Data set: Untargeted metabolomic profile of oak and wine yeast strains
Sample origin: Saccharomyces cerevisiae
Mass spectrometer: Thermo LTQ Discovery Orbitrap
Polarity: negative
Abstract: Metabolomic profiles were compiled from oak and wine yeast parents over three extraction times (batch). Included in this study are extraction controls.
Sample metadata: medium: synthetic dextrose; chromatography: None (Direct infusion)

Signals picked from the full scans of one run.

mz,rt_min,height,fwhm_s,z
655.998,0.51,3.3e5,3,-
655.422,0.51,2.4e5,5,2
656.030,0.51,2.1e5,3,-
163.954,0.51,1.1e5,2,-
326.626,0.51,6.1e4,4,-
72.877,0.51,4.8e4,2,-
72.902,0.51,4.1e4,3,-
655.641,0.52,3.0e5,5,-
656.019,0.52,1.7e5,3,-
163.945,0.52,8.1e4,12,-
72.883,0.52,4.3e4,9,-
160.950,0.52,4.1e4,5,-
180.988,0.52,3.9e4,6,-
72.773,0.53,2.9e4,9,-
655.468,0.54,2.7e5,7,-
163.875,0.54,9.5e4,10,-
654.860,0.54,9.2e4,4,-
655.031,0.54,7.4e4,6,-
163.799,0.54,6.1e4,3,-
72.802,0.54,4.2e4,5,-
163.751,0.54,3.2e4,5,-
655.491,0.55,3.8e5,4,-
655.601,0.55,2.9e5,5,-
163.815,0.55,7.3e4,4,-
159.030,0.55,3.8e4,3,-
655.756,0.55,3.1e5,4,-
163.882,0.55,1.3e5,3,-
655.938,0.55,9.9e4,4,-
72.829,0.55,7.0e4,8,-
72.840,0.55,7.0e4,15,-
143.108,0.55,3.2e4,3,-
654.978,0.56,1.5e5,3,-
654.946,0.56,1.4e5,3,-
163.848,0.56,8.9e4,3,-
163.760,0.56,5.9e4,6,-
326.586,0.56,5.3e4,3,-
72.792,0.56,4.2e4,4,-
163.771,0.56,4.1e4,4,-
655.626,0.57,3.7e5,3,-
326.595,0.57,2.0e5,5,-
679.638,0.57,6.0e4,3,-
785.198,0.57,5.0e4,5,-
656.152,0.57,3.8e4,3,-
163.810,0.57,3.2e4,3,-
655.446,0.58,4.7e5,2,-
141.090,0.58,4.7e4,8,-
72.822,0.58,4.7e4,12,-
163.869,0.59,9.8e4,3,-
419.593,0.59,2.7e4,3,-
655.660,0.59,4.1e5,5,-
655.305,0.59,3.0e5,4,-
326.619,0.59,2.2e5,3,-
655.236,0.59,1.9e5,4,-
163.839,0.59,6.9e4,11,-
81.654,0.59,3.3e4,4,-
163.891,0.60,7.3e4,3,-
72.815,0.60,6.8e4,8,-
655.062,0.61,2.8e5,4,-
654.929,0.61,1.3e5,5,-
163.789,0.61,1.0e5,4,-
72.789,0.61,8.5e4,6,-
163.778,0.61,7.5e4,4,-
163.808,0.61,7.3e4,5,-
654.673,0.61,5.7e4,5,-
72.793,0.61,5.3e4,5,-
72.795,0.61,3.8e4,9,-
655.894,0.62,2.1e5,4,-
656.080,0.62,1.9e5,3,-
655.976,0.62,1.3e5,3,-
72.889,0.62,3.9e4,3,-
655.806,0.63,2.8e5,6,-
164.016,0.63,4.5e4,5,-
655.267,0.63,3.2e5,3,-
655.220,0.63,2.7e5,5,-
654.966,0.63,8.0e4,4,-
163.794,0.63,5.9e4,6,-
72.799,0.63,5.2e4,9,-
72.781,0.63,4.0e4,9,-
72.779,0.63,3.7e4,9,-
163.738,0.63,3.5e4,4,-
326.609,0.64,2.2e5,13,-
163.884,0.64,1.3e5,2,-
655.192,0.65,3.5e5,4,-
163.803,0.65,1.1e5,3,-
163.827,0.65,8.7e4,5,-
72.813,0.65,6.8e4,5,-
654.780,0.65,4.6e4,3,-
655.491,0.66,5.1e5,2,-
72.810,0.66,5.8e4,8,-
163.814,0.66,4.8e4,3,-
655.329,0.67,3.8e5,3,-
326.600,0.67,1.9e5,5,-
72.815,0.67,8.7e4,6,-
163.857,0.67,8.5e4,9,-
163.823,0.67,8.0e4,9,-
163.841,0.67,7.6e4,5,-
173.105,0.67,5.1e4,7,-
655.292,0.68,2.2e5,3,-
654.997,0.68,1.2e5,3,-
163.848,0.68,7.6e4,2,-
395.247,0.68,3.5e4,11,-
163.867,0.69,9.2e4,8,-
655.768,0.70,3.6e5,3,-
655.834,0.70,2.0e5,5,-
656.199,0.70,7.4e4,3,-
655.859,0.71,4.7e5,3,-
655.965,0.71,3.6e5,2,-
195.518,0.71,4.4e4,3,-
163.915,0.72,1.2e5,3,-
